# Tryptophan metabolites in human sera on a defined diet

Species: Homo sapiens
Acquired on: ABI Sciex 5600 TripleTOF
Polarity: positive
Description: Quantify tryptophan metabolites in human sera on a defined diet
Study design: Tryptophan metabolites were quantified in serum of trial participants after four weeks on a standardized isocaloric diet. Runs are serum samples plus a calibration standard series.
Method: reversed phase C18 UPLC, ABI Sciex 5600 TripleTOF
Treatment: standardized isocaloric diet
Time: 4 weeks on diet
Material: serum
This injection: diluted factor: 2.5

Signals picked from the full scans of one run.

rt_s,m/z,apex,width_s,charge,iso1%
734,140.081,1.4e2,51,-,-
734,453.298,9.4e1,28,-,-
734,52.021,9.2e1,12,-,-
734,70.996,8.2e1,18,-,-
736,467.279,7.7e2,12,-,-
736,381.331,5.9e2,14,-,-
736,283.220,5.9e2,23,-,-
736,427.284,5.3e2,18,-,-
736,217.128,5.1e2,21,-,-
736,332.256,4.5e2,34,-,-
736,251.190,4.3e2,14,-,-
736,220.134,4.1e2,14,-,-
736,370.300,4.0e2,18,2,45
736,327.116,4.0e2,14,-,-
736,398.358,3.2e2,14,-,-
736,372.226,3.1e2,25,-,-
736,371.299,2.4e2,12,-,-
736,341.278,2.4e2,9,-,-
736,199.189,2.4e2,28,-,-
736,374.270,2.2e2,12,-,-
736,295.220,2.1e2,21,-,-
736,377.276,1.6e2,30,-,-
736,439.282,1.6e2,53,-,-
736,153.105,1.6e2,74,-,-
736,179.160,1.5e2,21,-,-
736,263.192,1.3e2,23,-,-
738,440.320,5.1e2,14,-,-
738,469.332,3.1e2,16,-,-
738,381.232,2.7e2,39,-,-
738,327.252,2.7e2,25,-,-
738,451.342,2.4e2,11,-,-
738,437.843,1.8e2,9,-,-
738,265.207,1.2e2,23,-,-
741,395.373,6.4e2,14,-,-
741,365.236,5.6e2,11,-,-
741,486.421,2.0e2,11,-,-
741,409.266,1.3e2,39,-,-
741,321.245,1.1e2,11,-,-
743,415.370,9.2e2,16,-,-
743,325.198,9.1e2,9,-,-
743,491.376,4.9e2,18,-,-
743,303.205,4.5e2,11,-,-
743,381.327,2.8e2,18,-,-
743,442.389,2.2e2,16,-,-
745,373.317,9.3e2,14,-,-
745,353.233,8.5e2,14,-,-
745,355.302,7.6e2,18,-,-
745,349.237,5.3e2,28,-,-
745,215.150,3.0e2,11,-,-
745,233.177,9.2e1,21,-,-
748,213.170,6.9e2,11,-,-
748,277.171,4.6e2,11,-,-
748,401.298,2.8e2,9,-,-
748,384.357,2.8e2,11,-,-
748,401.265,1.9e2,18,-,-
748,372.362,1.2e2,21,-,-
752,464.340,7.7e2,9,-,-
752,497.332,7.4e2,14,-,-
752,225.209,4.7e2,9,-,-
752,492.374,4.0e2,9,-,-
752,395.214,3.8e2,12,-,-
752,207.195,3.7e2,12,-,-
752,305.195,3.1e2,25,-,-
752,439.318,3.0e2,14,-,-
752,123.127,2.7e2,14,-,-
752,373.229,2.5e2,28,-,-
752,310.273,2.0e2,23,-,-
752,499.348,2.0e2,16,-,-
754,276.223,8.8e2,14,-,-
754,347.220,8.4e2,11,-,-
754,267.223,6.7e2,11,-,-
754,478.256,6.0e2,7,-,-
754,339.307,5.2e2,7,-,-
754,269.205,4.6e2,23,-,-
754,299.172,4.3e2,7,-,-
754,219.196,3.5e2,21,-,-
754,135.129,3.2e2,7,-,-
754,153.142,3.1e2,18,-,-
754,293.206,2.7e2,18,-,-
754,491.281,2.4e2,14,-,-
754,293.244,2.3e2,11,-,-
754,377.783,2.2e2,41,-,-
754,278.280,2.2e2,7,-,-
754,336.167,2.1e2,41,-,-
754,249.212,1.8e2,23,-,-
754,163.127,1.8e2,16,-,-
754,263.189,1.8e2,28,-,-
754,181.140,1.8e2,60,-,-
754,212.189,1.4e2,37,-,-
754,170.134,1.4e2,41,-,-
754,210.133,1.4e2,18,-,-
754,353.321,1.3e2,9,-,-
757,193.141,6.2e2,12,-,-
757,341.273,4.9e2,16,-,-
757,80.055,4.0e2,18,-,-
757,279.167,3.6e2,7,-,-
757,147.129,3.2e2,12,-,-
757,305.191,3.0e2,44,-,-
757,382.268,2.6e2,14,-,-
757,55.011,2.5e2,30,-,-
